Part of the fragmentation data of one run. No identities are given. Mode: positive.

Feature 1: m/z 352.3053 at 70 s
352.310 | 42
335.276 | 100
279.099 | 14
195.126 | 6
139.047 | 8
127.090 | 5
84.078 | 2
74.098 | 27

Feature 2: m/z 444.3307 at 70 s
444.326 | 100
427.304 | 92
383.984 | 17
315.183 | 56
233.188 | 10
147.084 | 8
121.071 | 2
121.062 | 4
57.071 | 3

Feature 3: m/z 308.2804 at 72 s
308.276 | 56
291.256 | 100
271.937 | 21
185.194 | 30
164.101 | 4
151.103 | 29
107.089 | 13
86.095 | 12
71.089 | 11

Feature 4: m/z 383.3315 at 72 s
383.333 | 75
339.002 | 9
323.220 | 7
323.002 | 3
322.988 | 18
301.141 | 100
296.165 | 6
260.997 | 2
256.963 | 6
234.978 | 4
223.081 | 7
172.973 | 2
156.909 | 3
130.937 | 3
107.083 | 3
97.105 | 4

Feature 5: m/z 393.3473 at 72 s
393.347 | 26
376.259 | 100
351.132 | 1
333.143 | 3
320.273 | 1
320.260 | 3
320.246 | 1
310.182 | 1
302.195 | 3
302.177 | 3
293.187 | 8
292.207 | 2
292.191 | 2
275.172 | 2
271.945 | 1
209.123 | 5
151.024 | 2
123.114 | 2

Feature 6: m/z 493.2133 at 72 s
493.210 | 100
432.989 | 21
415.158 | 47
375.146 | 45
119.081 | 3
83.046 | 7

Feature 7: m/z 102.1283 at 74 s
102.129 | 100
60.084 | 24
60.047 | 36
58.066 | 2

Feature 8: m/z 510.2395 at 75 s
493.212 | 100
415.155 | 10
375.125 | 9
119.087 | 2

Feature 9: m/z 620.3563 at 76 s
620.357 | 100
88.114 | 14

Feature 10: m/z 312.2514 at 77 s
312.251 | 61
267.144 | 92
239.144 | 30
183.100 | 100
133.091 | 28
127.085 | 11
121.066 | 11
73.033 | 13

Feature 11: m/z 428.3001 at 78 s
428.304 | 100
369.142 | 14
299.151 | 3
271.162 | 38
165.093 | 9
102.133 | 5
102.125 | 14
100.111 | 9
88.118 | 5
88.110 | 11
73.033 | 3

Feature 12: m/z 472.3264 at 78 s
472.329 | 100
427.306 | 6
427.286 | 2
315.178 | 21
209.120 | 3

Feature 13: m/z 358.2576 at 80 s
358.261 | 46
341.309 | 21
341.098 | 100
309.210 | 50
281.211 | 29
253.150 | 4
253.141 | 11
228.095 | 7
221.118 | 21
193.130 | 16
152.057 | 14
115.038 | 30

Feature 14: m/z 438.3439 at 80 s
438.345 | 25
421.353 | 12
421.322 | 43
239.149 | 5
227.202 | 100

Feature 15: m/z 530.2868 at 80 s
530.280 | 77
389.266 | 100
203.179 | 10
157.054 | 3
133.102 | 3
81.072 | 2

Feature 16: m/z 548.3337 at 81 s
548.330 | 100
531.379 | 4
531.190 | 21
453.141 | 2
413.101 | 3
384.141 | 1
313.234 | 3
184.094 | 1
184.073 | 35
124.998 | 2
86.097 | 1
59.066 | 1

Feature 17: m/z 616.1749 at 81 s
616.175 | 100
557.160 | 17
498.155 | 4

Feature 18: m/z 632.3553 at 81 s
632.362 | 100
615.219 | 12
614.193 | 4
614.135 | 17
573.185 | 4
573.162 | 12
533.265 | 12
119.090 | 2
102.128 | 2

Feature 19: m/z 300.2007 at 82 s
300.204 | 52
283.202 | 14
283.174 | 100
133.082 | 5
130.943 | 5
89.063 | 12

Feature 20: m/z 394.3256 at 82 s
377.323 | 9
377.267 | 100
239.156 | 2
227.201 | 60
100.110 | 16
88.111 | 7

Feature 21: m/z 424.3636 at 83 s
407.339 | 100
239.145 | 17
83.086 | 3

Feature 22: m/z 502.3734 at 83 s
502.374 | 100
485.343 | 61
359.213 | 26
315.166 | 3
291.231 | 11
271.153 | 4
253.146 | 3
247.208 | 13
165.093 | 4
165.079 | 1
149.094 | 1
147.074 | 1
133.089 | 6
121.066 | 2
89.060 | 4
88.111 | 6

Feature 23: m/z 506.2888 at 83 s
506.295 | 30
489.228 | 100
369.187 | 1
369.160 | 6
365.291 | 1
365.268 | 37
249.113 | 8
145.105 | 1
129.052 | 4
121.064 | 3
119.054 | 2
105.071 | 21

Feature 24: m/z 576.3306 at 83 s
576.333 | 100
531.191 | 5
88.113 | 47

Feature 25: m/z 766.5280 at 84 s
766.521 | 100
749.498 | 16
706.232 | 2
291.239 | 1
291.222 | 1
247.190 | 1
133.087 | 1
88.113 | 1

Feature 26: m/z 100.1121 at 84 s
100.115 | 91
83.088 | 76
58.072 | 3
55.058 | 100
54.896 | 2
53.042 | 6

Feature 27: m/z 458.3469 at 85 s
458.346 | 100
441.317 | 95
378.373 | 3
361.333 | 3
337.204 | 5
315.179 | 25
315.167 | 6
314.195 | 4
291.241 | 4
247.201 | 13
209.116 | 1
165.093 | 5
133.084 | 6
121.067 | 7
89.118 | 3

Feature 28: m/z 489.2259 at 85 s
489.230 | 100
368.844 | 15
178.124 | 5
119.050 | 2
105.069 | 8

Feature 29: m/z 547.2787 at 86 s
547.285 | 100
530.380 | 31
530.355 | 4
529.365 | 9
503.096 | 2
427.125 | 4
403.243 | 1
403.224 | 5
401.154 | 4
383.142 | 22
292.235 | 8
291.225 | 8
248.207 | 4
247.201 | 8
235.180 | 3
221.134 | 4
177.109 | 3
133.084 | 5
121.068 | 1
119.084 | 9
59.063 | 9

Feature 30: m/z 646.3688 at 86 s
646.363 | 100
629.246 | 34
573.191 | 12
573.180 | 21
547.277 | 5
547.265 | 8
100.113 | 11

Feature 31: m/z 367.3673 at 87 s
367.371 | 57
349.316 | 22
280.097 | 100
88.115 | 81
84.083 | 5
58.070 | 18

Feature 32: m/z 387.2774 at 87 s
370.184 | 8
370.134 | 2
327.190 | 34
327.088 | 12
327.071 | 25
267.164 | 100
173.131 | 6
162.945 | 5
98.974 | 3
59.060 | 15

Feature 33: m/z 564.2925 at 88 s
564.291 | 83
547.290 | 15
547.268 | 100
413.206 | 12
381.830 | 7
259.090 | 6
133.065 | 5
129.060 | 1
119.084 | 38
102.127 | 1

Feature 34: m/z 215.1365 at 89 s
174.013 | 7
154.978 | 62
113.951 | 100
69.962 | 2
54.940 | 2

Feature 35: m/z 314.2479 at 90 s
314.247 | 100
297.239 | 20
150.023 | 38
119.085 | 3
92.058 | 14
91.062 | 6
91.052 | 8

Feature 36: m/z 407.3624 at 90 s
407.359 | 100
371.294 | 12
243.021 | 6
165.090 | 8
81.073 | 2

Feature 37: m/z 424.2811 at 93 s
424.278 | 13
407.316 | 88
407.258 | 100
155.010 | 31
133.087 | 14
88.117 | 3

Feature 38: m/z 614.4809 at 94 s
597.442 | 78
555.172 | 100
177.112 | 14

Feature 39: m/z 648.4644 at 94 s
648.469 | 100
463.335 | 6
305.253 | 5
261.223 | 2
177.114 | 4
133.086 | 4

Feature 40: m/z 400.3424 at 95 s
383.281 | 92
383.133 | 19
355.217 | 6
355.195 | 9
339.969 | 20
327.199 | 24
277.218 | 4
271.153 | 100
256.966 | 5
209.112 | 9
177.112 | 6
165.092 | 14
163.120 | 5
147.082 | 4
133.088 | 17
121.064 | 9
98.981 | 3
89.061 | 9
88.114 | 32
85.040 | 2
85.030 | 7
77.043 | 4
74.102 | 3
73.041 | 4
73.030 | 7
57.074 | 3

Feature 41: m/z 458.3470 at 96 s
458.348 | 100
441.330 | 64
441.309 | 11
361.345 | 9
361.328 | 3
361.316 | 9
315.187 | 40
315.165 | 5
291.236 | 19
133.086 | 9
121.063 | 10
88.112 | 3

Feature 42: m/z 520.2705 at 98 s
520.271 | 40
503.243 | 100
383.182 | 18
383.157 | 8
369.153 | 13
263.120 | 2
249.113 | 8
249.107 | 9
249.099 | 2
119.083 | 10
105.072 | 7

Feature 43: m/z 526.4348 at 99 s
509.431 | 100
509.395 | 67
466.144 | 48
341.307 | 27

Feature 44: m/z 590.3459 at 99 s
590.347 | 100
510.445 | 5
88.114 | 20

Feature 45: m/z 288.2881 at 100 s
288.290 | 100
253.219 | 3

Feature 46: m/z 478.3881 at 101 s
478.393 | 100
337.275 | 4
88.113 | 51

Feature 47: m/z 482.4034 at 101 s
482.400 | 100
465.380 | 17
341.268 | 20
283.180 | 17
258.001 | 6
177.113 | 9
141.069 | 3
133.085 | 3
89.060 | 1

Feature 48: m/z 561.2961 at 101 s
561.300 | 100
559.520 | 2
501.176 | 8
501.092 | 2
500.930 | 3
440.967 | 2
59.077 | 1
59.069 | 2
59.063 | 8

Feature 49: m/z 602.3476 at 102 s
602.349 | 100
542.189 | 3
503.239 | 16
480.076 | 3
383.200 | 2
383.177 | 1
249.111 | 1
133.064 | 1
128.957 | 1
119.084 | 2
100.113 | 14
83.087 | 2
55.055 | 1

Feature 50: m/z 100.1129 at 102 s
100.115 | 92
83.088 | 70
77.041 | 2
58.066 | 4
55.058 | 100
53.040 | 2

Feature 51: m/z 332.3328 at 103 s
332.334 | 100
315.150 | 9
271.936 | 11
150.025 | 4
149.061 | 29
119.082 | 2
92.058 | 5
91.058 | 5
88.112 | 17
58.067 | 3

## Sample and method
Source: Homo sapiens
Study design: Study of how chronic exercise training and an acute exercise session affect metabolic risk factors and adipose tissue in overweight adults. Adipose tissue was sampled before and one hour after a 1 h exercise session. Pooled plasma, lipid standards and experiment pools serve as controls.
Treatment: one hour after acute exercise
Method: QTOF positive mode
Material: subcutaneous adipose tissue
Project: Metabolomics Workbench ST000777 - GNPS - Metabolic Adaptations to Chronic and Acute Exercise in Overweight Adults (ATX-Study) preliminary data
MassIVE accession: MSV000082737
